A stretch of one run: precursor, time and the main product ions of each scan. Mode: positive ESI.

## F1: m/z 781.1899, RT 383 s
> 10 % | 184.072 781.184
≤ 10 % | 124.085 223.060 225.044 355.074 356.071 357.064 361.198 371.104 373.100 447.119 521.147 778.786

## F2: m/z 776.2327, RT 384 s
> 10 % | 164.009 184.073 281.050 297.079 299.061 355.069 356.068 371.098 372.102 373.105 390.278 429.082 445.112 772.525

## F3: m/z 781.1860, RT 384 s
> 10 % | 184.072 781.189
≤ 10 % | 254.821 299.053 355.074 356.071 357.065 371.102 372.109 373.103 374.094 446.114 447.122 778.516

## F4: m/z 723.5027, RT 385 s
> 10 % | 663.454 685.436 686.440
≤ 10 % | 439.205 495.266 551.320 552.330 607.392 664.458 665.449 679.466 685.335 687.426 721.471

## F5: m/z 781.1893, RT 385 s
> 10 % | 184.073 781.190
≤ 10 % | 185.072 199.792 225.043 355.072 356.064 357.085 358.076 359.064 371.091 373.093 447.112 720.475

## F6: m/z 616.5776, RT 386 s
> 10 % | 126.030 140.065 148.985 271.130 280.773 346.973 446.320 485.377 517.247 540.010 541.498 558.040 600.530 616.586

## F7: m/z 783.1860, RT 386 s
> 10 % | 124.085 184.072 780.564 781.190 783.188
≤ 10 % | 86.097 185.075 282.827 607.382 663.452 780.509 781.120 781.395 781.563

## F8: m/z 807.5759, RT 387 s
> 10 % | 184.072 807.578
≤ 10 % | 82.949 179.064 245.951 469.342 521.291 590.665 599.504 620.309 621.473 665.537 745.471 804.567

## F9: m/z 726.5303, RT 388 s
> 10 % | 685.433 686.437 687.433
≤ 10 % | 337.272 361.279 390.283 516.173 585.536 586.512 608.391 663.454 664.470 665.456 686.245

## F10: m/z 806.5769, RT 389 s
> 10 % | 146.983 184.073 804.562 806.576
≤ 10 % | 185.078 334.898 471.764 619.475 651.124 658.141 685.424 767.384 802.583 803.553

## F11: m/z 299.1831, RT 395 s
> 10 % | 80.946 185.891 253.173 299.182
≤ 10 % | 82.944 86.096 218.111 221.225 256.259 297.184 297.291

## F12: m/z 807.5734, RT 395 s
> 10 % | 184.073 804.554 807.568
≤ 10 % | 86.099 146.155 185.070 217.028 264.261 276.191 369.268 404.001 579.771 613.600 776.946

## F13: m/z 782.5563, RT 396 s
> 10 % | 184.071 185.075 766.661 767.655 778.567 780.556 782.561
≤ 10 % | 140.068 257.957 370.922 468.761 507.193 766.930 779.572

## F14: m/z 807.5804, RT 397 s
> 10 % | 184.073 804.549 807.568
≤ 10 % | 185.075 330.848 612.987 623.492 641.508 720.995 723.510 792.655 793.688 804.594 805.553

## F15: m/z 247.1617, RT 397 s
> 10 % | 107.969 124.086 125.092 206.143 247.160
≤ 10 % | 165.111 212.873 235.893

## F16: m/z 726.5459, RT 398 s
> 10 % | 337.273 361.274 390.265 391.275 520.828 663.459 666.480 685.446 686.453
≤ 10 % | 211.203 338.942 385.179 572.742 687.441

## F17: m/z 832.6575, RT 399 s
> 10 % | 184.077 184.885 307.803 391.781 645.487 646.488 647.488 769.492 782.593 828.591 829.459 829.554 830.578 832.664

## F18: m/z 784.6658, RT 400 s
> 10 % | 184.073 264.266 604.609 767.658 781.197 782.568
≤ 10 % | 120.003 123.046 185.071 265.271 606.610 669.967 766.667 781.554

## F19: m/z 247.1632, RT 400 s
> 10 % | 80.949 124.088 125.089 165.115
≤ 10 % | 189.051 189.110

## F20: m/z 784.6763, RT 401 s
> 10 % | 184.073 185.075 264.268 265.273 604.621 605.621 766.656 767.654 768.663 780.506 781.187 782.193 782.563
≤ 10 % | 604.538

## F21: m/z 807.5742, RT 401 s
> 10 % | 184.073 185.074 264.272 630.622 792.665 807.570
≤ 10 % | 282.278 378.395 612.602 621.487 641.503 668.995 793.683 804.557

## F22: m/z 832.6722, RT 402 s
> 10 % | 187.015 281.043 299.876 646.485 649.493 770.474 828.546 829.540 829.586 830.569 832.670
≤ 10 % | 211.098 400.827 671.267

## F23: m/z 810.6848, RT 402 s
> 10 % | 184.074 264.263 630.624 792.684 806.570 807.583 807.645
≤ 10 % | 185.077 265.273 631.626 641.507 806.640 808.578 808.655

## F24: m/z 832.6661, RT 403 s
> 10 % | 123.115 168.131 184.072 481.907 662.715 663.730 666.638 770.485 777.454 795.000 828.558 829.556 830.572 832.665

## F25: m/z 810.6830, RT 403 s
> 10 % | 184.073 264.266 630.618 792.662 793.673 806.645 807.582 807.650
≤ 10 % | 631.281 631.627 641.513 794.682 806.581 808.575

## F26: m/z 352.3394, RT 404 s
> 10 % | 75.025 127.095 329.286 329.323 330.328 352.341
≤ 10 % | 90.976 99.064 155.184 198.866 277.128 326.132 330.280 331.346

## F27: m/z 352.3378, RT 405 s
> 10 % | 75.030 80.947 87.060 107.967 134.110 158.982 169.140 208.892 312.315 327.308 329.321 330.327 347.345 352.339

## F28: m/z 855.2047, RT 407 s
> 10 % | 207.059 269.127 281.049 286.999 355.070 359.037 371.097 372.107 374.098 391.931 445.125 553.000 794.502 855.215

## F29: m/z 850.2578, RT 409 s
> 10 % | 207.026 281.047 297.082 299.056 355.069 356.081 357.067 359.028 371.101 372.101 429.090 430.084 445.118 446.121

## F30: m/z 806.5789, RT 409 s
> 10 % | 184.073 185.076 806.572
≤ 10 % | 132.992 264.267 265.267 295.117 492.845 641.512 676.949 700.995 802.495 804.546 804.919

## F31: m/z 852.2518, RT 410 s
> 10 % | 281.050 285.008 297.081 299.060 355.067 356.067 359.021 371.104 373.103 389.137 445.119 446.111 446.151 652.026

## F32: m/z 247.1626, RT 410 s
> 10 % | 124.086 125.094 148.086
≤ 10 % | 80.946 117.958 133.061 163.967 165.108 204.128 206.136 230.888

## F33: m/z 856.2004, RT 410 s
> 10 % | 82.945 86.097 226.066 294.977 408.020 447.149 540.094 565.306 619.511 689.822 694.974 794.504 795.486 856.200

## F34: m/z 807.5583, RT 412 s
> 10 % | 184.073 804.555 805.557
≤ 10 % | 146.984 185.074 247.176 263.260 264.286 286.838 407.785 641.499 745.478 778.523 792.667

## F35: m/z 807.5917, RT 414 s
> 10 % | 184.073
≤ 10 % | 82.947 86.098 185.078 191.014 262.249 297.808 351.137 487.249 544.319 745.485 804.556 805.523 805.563

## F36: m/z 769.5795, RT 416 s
> 10 % | 162.999 204.009 246.024 268.858 286.828 341.306 498.776 627.535 628.544 629.557 641.500 647.553 766.021 767.433

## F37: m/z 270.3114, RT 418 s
> 10 % | 82.943 270.315
≤ 10 % | 90.977 97.045 140.072 148.085 232.984

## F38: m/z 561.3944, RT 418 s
> 10 % | 133.086 140.068 266.965 323.915 325.318 330.839 442.142 559.366 559.418 559.512 561.389
≤ 10 % | 326.893 333.184 394.880

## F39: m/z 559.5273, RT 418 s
> 10 % | 150.998 202.875 206.891 218.911 224.024 226.957 264.038 265.126 274.869 333.832 378.865 400.849 473.191 517.802

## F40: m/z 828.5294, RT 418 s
> 10 % | 184.073 394.985 395.978 428.746 622.739 623.504 645.480 646.473 713.202 769.440 769.482 770.487 771.502 825.497

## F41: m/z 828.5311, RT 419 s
> 10 % | 184.071 194.930 206.892 362.968 391.977 400.730 450.784 455.726 645.488 647.492 652.749 769.488 771.477 811.416

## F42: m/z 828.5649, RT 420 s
> 10 % | 80.948 182.083 196.850 216.918 226.948 282.830 327.254 406.340 439.942 645.477 646.486 769.472 770.472 828.553

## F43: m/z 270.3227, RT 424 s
> 10 % | 125.093 191.002 215.144 228.103

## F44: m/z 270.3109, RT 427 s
> 10 % | 140.003 141.995

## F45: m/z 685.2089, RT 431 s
> 10 % | 216.921 218.917 221.080 225.042 232.997 239.105 283.030 341.015 375.072 429.092 569.393 682.415 682.639 685.212

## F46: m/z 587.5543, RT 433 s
> 10 % | 82.943 90.980 176.024 246.939 256.823 286.925 308.895 381.930 390.799 407.361 470.686 516.326 528.963 550.017

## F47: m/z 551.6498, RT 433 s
> 10 % | 80.946 174.048 226.949 228.878 256.953 273.963 298.348 299.969 323.199 326.743 358.951 382.303 411.222 478.911

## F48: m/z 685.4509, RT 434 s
> 10 % | 118.090 192.049 206.890 225.885 229.004 258.898 309.143 343.011 429.097 444.848 500.995 501.976 683.244 683.422

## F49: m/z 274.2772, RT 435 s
> 10 % | 80.949 107.964 274.274
≤ 10 % | 90.974 99.047

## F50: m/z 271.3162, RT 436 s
> 10 % | 84.958 135.009 172.014 184.205 186.223 198.922 213.983 231.123 254.251 271.318

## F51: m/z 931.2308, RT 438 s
> 10 % | 208.894 267.000 311.147 380.799 747.792 929.232 931.231
≤ 10 % | 168.054 268.909 352.896 478.775 484.833 577.627 709.650

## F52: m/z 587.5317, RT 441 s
> 10 % | 80.947 184.046 184.891 206.894 216.924 260.090 296.867 298.977 410.754 419.181 451.180 501.721 585.367 585.476

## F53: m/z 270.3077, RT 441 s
> 10 % | 124.087 184.205 186.219 187.098 230.139 254.254

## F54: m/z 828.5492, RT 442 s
> 10 % | 86.095 146.979 184.074 374.787 623.490 645.484 646.496 693.972 769.484 828.559
≤ 10 % | 158.104 239.234 478.784 770.416

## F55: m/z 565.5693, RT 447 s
> 10 % | 129.102 158.966 226.952 281.295 282.278 283.272 283.298 299.309 300.317 310.312 327.335 353.712 430.926 565.571

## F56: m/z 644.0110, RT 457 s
> 10 % | 230.888 288.920 331.940 543.219 552.151 572.353 587.554 644.013
≤ 10 % | 144.925 182.995 205.024 264.868 588.581 588.700

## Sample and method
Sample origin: Homo sapiens
Mass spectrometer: maXis
Data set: DrugMetabolism
